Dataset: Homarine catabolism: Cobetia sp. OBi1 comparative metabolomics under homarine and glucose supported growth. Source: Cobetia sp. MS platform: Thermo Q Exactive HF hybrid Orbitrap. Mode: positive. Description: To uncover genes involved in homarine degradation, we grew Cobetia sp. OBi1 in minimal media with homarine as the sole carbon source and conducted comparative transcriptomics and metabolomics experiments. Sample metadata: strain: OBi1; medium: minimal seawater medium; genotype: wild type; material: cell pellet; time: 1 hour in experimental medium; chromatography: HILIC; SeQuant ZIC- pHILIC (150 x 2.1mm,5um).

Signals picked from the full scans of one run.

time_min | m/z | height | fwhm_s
4.50 | 151.087 | 1.2e4 | 19
4.50 | 85.040 | 9.9e3 | 33
4.51 | 217.118 | 4.6e4 | 28
4.51 | 420.332 | 3.2e4 | 144
4.51 | 335.978 | 2.9e4 | 128
4.51 | 275.278 | 2.9e4 | 144
4.51 | 134.090 | 2.4e4 | 27
4.51 | 269.249 | 2.4e4 | 26
4.51 | 251.223 | 1.8e4 | 15
4.51 | 202.217 | 1.8e4 | 59
4.51 | 310.044 | 1.6e4 | 15
4.51 | 210.058 | 1.3e4 | 4
4.51 | 180.109 | 1.1e4 | 16
4.51 | 117.139 | 1.1e4 | 11
4.51 | 276.098 | 1.1e4 | 11
4.51 | 190.957 | 1.1e4 | 16
4.53 | 568.128 | 4.4e4 | 36
4.53 | 251.991 | 2.9e4 | 86
4.53 | 266.966 | 2.3e4 | 29
4.53 | 123.081 | 2.1e4 | 25
4.53 | 405.135 | 2.1e4 | 16
4.53 | 226.160 | 1.7e4 | 33
4.53 | 493.327 | 1.1e4 | 14
4.55 | 135.097 | 7.6e4 | 36
4.55 | 158.081 | 1.5e4 | 23
4.55 | 528.032 | 1.3e4 | 17
4.55 | 360.181 | 1.2e4 | 41
4.55 | 117.111 | 1.1e4 | 31
4.55 | 67.644 | 1.1e4 | 21
4.56 | 518.085 | 8.7e4 | 33
4.56 | 290.269 | 5.8e4 | 319
4.56 | 181.102 | 5.0e4 | 33
4.56 | 170.060 | 3.6e4 | 19
4.56 | 288.290 | 2.8e4 | 54
4.56 | 540.066 | 2.4e4 | 18
4.56 | 481.187 | 1.7e4 | 21
4.56 | 208.170 | 1.5e4 | 30
4.56 | 330.026 | 1.5e4 | 23
4.56 | 485.181 | 1.5e4 | 19
4.56 | 790.165 | 1.4e4 | 11
4.56 | 128.107 | 1.2e4 | 72
4.56 | 157.170 | 9.2e3 | 4
4.58 | 93.045 | 2.4e4 | 439
4.58 | 461.181 | 2.3e4 | 32
4.58 | 340.268 | 1.7e4 | 41
4.58 | 370.963 | 1.6e4 | 36
4.58 | 151.092 | 1.5e4 | 20
4.58 | 581.123 | 1.5e4 | 27
4.58 | 408.368 | 1.5e4 | 9
4.58 | 240.170 | 1.4e4 | 9
4.58 | 135.048 | 1.2e4 | 12
4.58 | 216.067 | 1.0e4 | 7
4.58 | 182.109 | 8.4e3 | 10
4.58 | 89.073 | 7.9e3 | 11
4.59 | 123.024 | 3.0e4 | 24
4.59 | 192.069 | 2.0e4 | 21
4.59 | 136.103 | 1.8e4 | 24
4.59 | 133.105 | 1.7e4 | 12
4.59 | 207.018 | 9.6e3 | 53
4.59 | 126.055 | 9.5e3 | 8
4.61 | 576.137 | 3.8e4 | 19
4.61 | 156.138 | 1.6e4 | 14
4.61 | 111.081 | 1.3e4 | 72
4.61 | 185.184 | 1.3e4 | 11
4.61 | 150.128 | 8.0e3 | 15
4.63 | 131.163 | 2.0e4 | 71
4.63 | 164.050 | 2.0e4 | 24
4.63 | 193.134 | 1.5e4 | 169
4.63 | 168.123 | 1.3e4 | 14
4.63 | 127.123 | 1.3e4 | 15
4.64 | 94.066 | 6.0e4 | 57
4.64 | 140.050 | 4.8e4 | 32
4.64 | 472.038 | 2.3e4 | 24
4.64 | 318.300 | 1.6e4 | 38
4.64 | 104.037 | 1.5e4 | 69
4.64 | 354.940 | 1.5e4 | 8
4.64 | 95.050 | 1.4e4 | 41
4.64 | 550.015 | 1.3e4 | 21
4.64 | 202.107 | 1.2e4 | 10
4.66 | 480.195 | 3.9e4 | 28
4.66 | 372.078 | 2.7e4 | 30
4.66 | 450.056 | 2.2e4 | 26
4.66 | 137.046 | 1.6e4 | 29
4.66 | 140.143 | 1.4e4 | 55
4.66 | 279.019 | 1.3e4 | 24
4.66 | 90.111 | 1.3e4 | 8
4.66 | 140.011 | 1.3e4 | 18
4.66 | 267.779 | 1.2e4 | 13
4.66 | 63.064 | 1.1e4 | 14
4.66 | 443.031 | 1.0e4 | 12
4.66 | 226.180 | 9.6e3 | 10
4.67 | 91.030 | 6.0e4 | 546
4.67 | 523.070 | 2.9e4 | 36
4.67 | 94.040 | 2.8e4 | 28
4.67 | 199.181 | 2.3e4 | 42
4.67 | 290.086 | 1.8e4 | 32
4.67 | 785.181 | 1.7e4 | 29
4.67 | 310.044 | 1.6e4 | 7
4.67 | 132.056 | 1.4e4 | 53
4.67 | 178.073 | 1.3e4 | 24
4.67 | 171.138 | 1.2e4 | 112
4.67 | 179.064 | 1.2e4 | 7
4.67 | 482.405 | 1.1e4 | 21
4.67 | 113.060 | 9.9e3 | 6
4.67 | 152.107 | 9.0e3 | 16
4.69 | 60.058 | 4.5e4 | 12
4.69 | 346.081 | 2.2e4 | 23
4.69 | 221.122 | 2.0e4 | 9
4.69 | 164.067 | 1.1e4 | 14
4.69 | 377.005 | 1.1e4 | 9
4.69 | 142.086 | 8.7e3 | 12
4.71 | 484.177 | 5.1e4 | 31
4.71 | 447.347 | 1.2e4 | 11
4.71 | 187.108 | 9.1e3 | 12
4.72 | 343.296 | 3.1e4 | 41
4.72 | 227.090 | 2.1e4 | 23
4.72 | 62.982 | 1.9e4 | 13
4.72 | 84.045 | 1.8e4 | 26
4.72 | 384.359 | 1.3e4 | 9
4.74 | 177.088 | 6.3e4 | 19
4.74 | 84.056 | 3.6e4 | 17
4.74 | 154.134 | 2.6e4 | 23
4.74 | 162.113 | 1.7e4 | 12
4.74 | 68.050 | 1.4e4 | 98
4.74 | 709.515 | 1.1e4 | 6
4.74 | 139.096 | 1.1e4 | 39
4.74 | 165.114 | 1.0e4 | 115
4.75 | 94.053 | 1.6e4 | 149
4.75 | 113.039 | 7.6e3 | 10
4.77 | 198.124 | 2.0e4 | 34
4.77 | 165.139 | 1.3e4 | 35
4.77 | 117.139 | 1.2e4 | 12
4.79 | 141.114 | 6.5e4 | 8
4.79 | 313.144 | 2.5e4 | 110
4.79 | 349.145 | 2.5e4 | 21
4.79 | 242.100 | 2.3e4 | 24
4.79 | 135.054 | 1.7e4 | 22
4.79 | 318.300 | 1.5e4 | 6
4.79 | 415.212 | 1.4e4 | 7
4.80 | 93.041 | 3.1e4 | 64
4.80 | 135.650 | 2.9e4 | 17
4.80 | 473.111 | 1.5e4 | 18
4.80 | 195.088 | 1.5e4 | 12
4.80 | 313.176 | 1.5e4 | 46
4.80 | 252.939 | 1.4e4 | 10
4.80 | 158.044 | 1.4e4 | 14
4.80 | 135.653 | 1.3e4 | 9
4.80 | 288.253 | 1.2e4 | 36
4.80 | 185.184 | 9.5e3 | 8
4.82 | 109.051 | 4.2e4 | 33
4.82 | 258.117 | 2.7e4 | 28
4.82 | 653.140 | 2.3e4 | 11
4.82 | 126.103 | 1.5e4 | 15
4.82 | 488.991 | 1.1e4 | 13
4.82 | 283.115 | 1.1e4 | 13
4.82 | 183.169 | 9.4e3 | 8
4.83 | 124.087 | 6.9e4 | 18
4.83 | 154.086 | 1.8e4 | 5
4.83 | 354.940 | 1.4e4 | 28
4.83 | 227.094 | 1.3e4 | 8
4.83 | 681.484 | 1.3e4 | 7
4.83 | 168.123 | 1.2e4 | 9
4.83 | 105.070 | 1.2e4 | 21
4.83 | 139.050 | 1.2e4 | 8
4.83 | 109.102 | 1.2e4 | 14
4.83 | 206.040 | 1.1e4 | 34
4.83 | 142.098 | 1.1e4 | 17
4.83 | 145.097 | 1.0e4 | 30
4.85 | 347.150 | 4.4e4 | 20
4.85 | 135.978 | 2.3e4 | 13
4.85 | 220.134 | 1.8e4 | 28
4.85 | 207.113 | 1.5e4 | 27
4.85 | 117.103 | 1.2e4 | 42
4.85 | 102.047 | 1.1e4 | 19
4.85 | 482.405 | 1.0e4 | 7
4.85 | 113.060 | 9.7e3 | 8
4.85 | 443.032 | 9.4e3 | 29
4.86 | 140.011 | 1.2e4 | 12
4.86 | 135.945 | 1.2e4 | 17
4.86 | 350.327 | 9.5e3 | 12
4.88 | 396.395 | 1.7e4 | 64
4.88 | 473.397 | 1.3e4 | 15
4.88 | 213.093 | 1.3e4 | 42
4.88 | 318.191 | 9.6e3 | 9
4.88 | 164.107 | 7.7e3 | 7
4.90 | 521.098 | 4.8e4 | 17
4.90 | 239.010 | 3.5e4 | 23
4.90 | 149.060 | 3.2e4 | 24
4.90 | 104.058 | 2.3e4 | 26
4.90 | 208.170 | 1.5e4 | 34
4.90 | 582.402 | 1.2e4 | 19
4.90 | 142.086 | 8.5e3 | 14
4.91 | 138.062 | 3.4e4 | 15
4.91 | 136.475 | 2.2e4 | 17
4.91 | 190.086 | 2.0e4 | 10
4.91 | 122.060 | 1.3e4 | 26
4.91 | 126.128 | 1.2e4 | 5
4.91 | 377.005 | 1.0e4 | 7
4.93 | 210.050 | 5.8e4 | 25
4.93 | 444.096 | 3.8e4 | 21
4.93 | 416.067 | 3.8e4 | 23
4.93 | 226.024 | 1.4e4 | 9
4.93 | 233.112 | 8.3e3 | 8
4.95 | 131.049 | 3.5e4 | 27
4.95 | 108.069 | 1.5e4 | 121
4.95 | 121.078 | 9.9e3 | 11
4.95 | 128.107 | 9.2e3 | 9
4.96 | 91.055 | 4.8e4 | 37
4.96 | 374.194 | 1.6e4 | 22
4.96 | 148.076 | 1.4e4 | 15
4.96 | 220.170 | 1.2e4 | 28
4.96 | 136.099 | 1.1e4 | 8
4.96 | 128.144 | 1.1e4 | 31
4.96 | 120.056 | 9.0e3 | 6
4.96 | 171.186 | 8.7e3 | 6
4.98 | 107.050 | 4.3e4 | 24
4.98 | 188.958 | 1.4e4 | 35
4.98 | 352.234 | 8.3e3 | 12
4.98 | 99.045 | 7.9e3 | 6
4.99 | 127.125 | 1.9e4 | 16
4.99 | 67.030 | 1.1e4 | 14
4.99 | 121.065 | 1.0e4 | 5
4.99 | 181.014 | 8.8e3 | 9
5.01 | 139.098 | 7.6e4 | 23
5.01 | 279.095 | 1.8e4 | 28
5.01 | 173.130 | 1.6e4 | 22
5.01 | 244.064 | 1.4e4 | 22
5.01 | 117.066 | 1.2e4 | 35
5.01 | 90.111 | 1.1e4 | 9
5.01 | 493.328 | 1.0e4 | 22
5.01 | 339.088 | 1.0e4 | 22
5.01 | 396.110 | 9.2e3 | 23
5.01 | 82.066 | 8.9e3 | 7
5.01 | 98.061 | 8.6e3 | 10
5.01 | 239.149 | 7.8e3 | 19
5.03 | 128.131 | 6.9e4 | 29
5.03 | 167.083 | 1.8e4 | 18
5.03 | 186.185 | 1.7e4 | 50
5.03 | 339.921 | 1.7e4 | 28
5.03 | 286.213 | 1.3e4 | 29
5.03 | 315.167 | 1.0e4 | 11
5.03 | 310.926 | 9.2e3 | 21
5.03 | 272.258 | 8.5e3 | 19
5.03 | 124.112 | 8.5e3 | 6
5.03 | 126.128 | 8.1e3 | 9
5.04 | 129.066 | 2.7e4 | 25
5.04 | 332.186 | 1.2e4 | 31
5.04 | 169.097 | 9.9e3 | 21
5.04 | 121.101 | 9.5e3 | 15
5.04 | 216.067 | 8.7e3 | 16
5.04 | 236.917 | 8.1e3 | 20
5.06 | 123.081 | 1.5e4 | 9
5.06 | 681.484 | 1.2e4 | 25
5.06 | 424.364 | 1.0e4 | 13
5.06 | 113.060 | 9.8e3 | 9
5.06 | 394.353 | 9.7e3 | 19
5.06 | 371.327 | 8.2e3 | 22
5.09 | 291.272 | 1.4e4 | 27
5.09 | 368.098 | 1.3e4 | 53
5.09 | 148.060 | 1.1e4 | 14
5.09 | 279.019 | 9.7e3 | 27
5.09 | 316.285 | 8.6e3 | 19
5.09 | 129.135 | 7.6e3 | 12
5.11 | 439.102 | 1.8e4 | 32
5.11 | 205.082 | 1.5e4 | 30
5.11 | 195.088 | 8.4e3 | 7
5.11 | 226.211 | 8.4e3 | 15
5.13 | 100.040 | 1.3e4 | 37
5.13 | 198.149 | 1.0e4 | 28
5.14 | 288.944 | 1.3e4 | 33
5.14 | 227.092 | 9.1e3 | 11
5.14 | 168.123 | 8.5e3 | 6
5.14 | 182.191 | 8.1e3 | 8
5.16 | 114.067 | 2.6e4 | 26
5.16 | 146.118 | 1.7e4 | 22
5.16 | 482.405 | 9.6e3 | 15
5.18 | 318.300 | 1.3e4 | 23
5.18 | 193.095 | 1.0e4 | 28
5.18 | 231.251 | 1.0e4 | 23
5.18 | 140.011 | 9.2e3 | 12
5.18 | 316.321 | 8.2e3 | 6
5.18 | 320.207 | 8.1e3 | 8
5.18 | 113.046 | 7.9e3 | 4
5.18 | 304.176 | 7.7e3 | 11
5.18 | 429.016 | 7.5e3 | 17
5.19 | 181.015 | 1.0e4 | 9
5.19 | 85.040 | 8.0e3 | 16
5.19 | 350.326 | 8.0e3 | 12
5.19 | 444.868 | 7.5e3 | 9
5.21 | 191.111 | 9.5e3 | 17
5.23 | 257.153 | 1.2e4 | 44
5.23 | 428.276 | 1.1e4 | 43
5.23 | 171.186 | 9.8e3 | 13
5.23 | 377.005 | 9.2e3 | 12
5.23 | 330.264 | 9.0e3 | 18
5.23 | 336.326 | 8.3e3 | 24
5.24 | 178.986 | 8.5e3 | 17
5.26 | 123.081 | 1.8e4 | 13
5.26 | 158.097 | 9.3e3 | 10
5.26 | 445.165 | 8.5e3 | 20
5.26 | 318.191 | 7.6e3 | 15
5.28 | 96.056 | 2.8e4 | 12
5.28 | 106.066 | 1.7e4 | 15
5.28 | 260.151 | 9.8e3 | 11
5.28 | 67.030 | 8.5e3 | 8
5.28 | 144.927 | 7.9e3 | 8
5.29 | 128.954 | 2.6e4 | 36
5.29 | 126.128 | 1.3e4 | 12
5.29 | 179.064 | 1.1e4 | 20
5.29 | 147.081 | 1.0e4 | 23
5.29 | 183.169 | 9.9e3 | 16
5.29 | 150.128 | 9.3e3 | 13
5.29 | 154.123 | 9.3e3 | 18
5.29 | 82.066 | 9.0e3 | 9
5.29 | 117.139 | 8.6e3 | 7
5.31 | 339.345 | 1.2e4 | 34
5.31 | 78.034 | 9.3e3 | 9
5.31 | 438.379 | 9.2e3 | 8
5.32 | 112.087 | 7.1e4 | 4
5.32 | 122.072 | 3.9e4 | 5
5.32 | 125.082 | 3.4e4 | 131
5.32 | 140.082 | 2.6e4 | 9
5.32 | 120.066 | 2.0e4 | 5
5.32 | 120.056 | 1.6e4 | 12
5.32 | 164.067 | 1.1e4 | 26
5.34 | 78.956 | 9.2e3 | 17
5.36 | 170.060 | 3.4e4 | 19
5.36 | 474.894 | 1.0e4 | 12
5.36 | 71.050 | 9.9e3 | 26
5.37 | 123.081 | 1.8e4 | 14
5.37 | 133.105 | 1.0e4 | 29
5.39 | 285.200 | 1.8e4 | 34
5.39 | 342.108 | 1.8e4 | 35
5.39 | 663.454 | 1.1e4 | 14
5.40 | 272.970 | 6.3e4 | 118
5.40 | 97.051 | 2.8e4 | 9
5.40 | 136.022 | 1.9e4 | 11
5.40 | 273.254 | 1.7e4 | 42
5.42 | 120.067 | 4.2e4 | 9
5.42 | 318.028 | 1.3e4 | 18
5.42 | 400.888 | 1.3e4 | 37
5.43 | 360.181 | 1.1e4 | 30
5.43 | 122.060 | 1.0e4 | 14
5.45 | 403.025 | 1.4e4 | 15
5.47 | 114.105 | 1.5e4 | 8
5.47 | 161.096 | 1.5e4 | 40
5.48 | 80.050 | 5.9e4 | 16
5.48 | 78.035 | 4.7e4 | 14
5.48 | 60.058 | 3.9e4 | 12
5.48 | 276.129 | 2.2e4 | 15
5.48 | 370.963 | 1.7e4 | 40
5.50 | 164.074 | 4.6e4 | 27
5.50 | 151.097 | 2.0e4 | 13
5.51 | 398.994 | 7.7e4 | 289
5.51 | 408.171 | 6.4e4 | 26
5.51 | 432.238 | 2.4e4 | 14
5.51 | 134.117 | 2.1e4 | 12
5.53 | 430.036 | 2.6e4 | 9
5.54 | 166.073 | 3.2e4 | 21
5.54 | 413.156 | 2.9e4 | 14
5.54 | 294.952 | 2.7e4 | 20
5.54 | 95.069 | 2.3e4 | 25
5.54 | 252.940 | 1.6e4 | 18
5.56 | 201.137 | 8.5e4 | 24
5.56 | 97.051 | 5.5e4 | 8
5.56 | 94.066 | 4.9e4 | 9
5.56 | 312.041 | 2.5e4 | 41
5.56 | 131.162 | 1.5e4 | 7
5.57 | 141.197 | 3.8e4 | 14
5.59 | 79.042 | 2.1e4 | 13
5.61 | 78.035 | 5.1e4 | 11
5.61 | 60.058 | 4.7e4 | 28
5.61 | 82.053 | 2.3e4 | 19
5.62 | 138.055 | 7.6e4 | 26
5.62 | 140.639 | 7.6e4 | 13
5.62 | 141.511 | 6.6e4 | 13
5.62 | 179.030 | 2.9e4 | 21
5.62 | 230.140 | 2.3e4 | 19
5.62 | 244.264 | 2.2e4 | 6
5.64 | 281.140 | 7.7e4 | 17
5.64 | 313.996 | 5.3e4 | 117
5.64 | 95.070 | 3.6e4 | 19
5.64 | 113.079 | 3.6e4 | 22
5.64 | 214.163 | 3.1e4 | 12
5.64 | 409.176 | 2.8e4 | 15
5.64 | 358.201 | 2.5e4 | 161
5.65 | 164.062 | 7.4e4 | 21
5.65 | 96.077 | 6.8e4 | 26
5.65 | 282.147 | 4.5e4 | 11
5.65 | 246.243 | 3.7e4 | 277
5.65 | 289.041 | 3.7e4 | 37
5.65 | 103.956 | 3.2e4 | 129
5.65 | 186.197 | 2.1e4 | 15
5.67 | 120.067 | 7.1e4 | 22
5.67 | 140.950 | 5.5e4 | 27
5.67 | 492.324 | 3.7e4 | 252
5.67 | 119.066 | 2.7e4 | 19
5.67 | 98.985 | 2.1e4 | 45
5.67 | 247.167 | 2.0e4 | 30
5.68 | 91.042 | 3.3e4 | 29
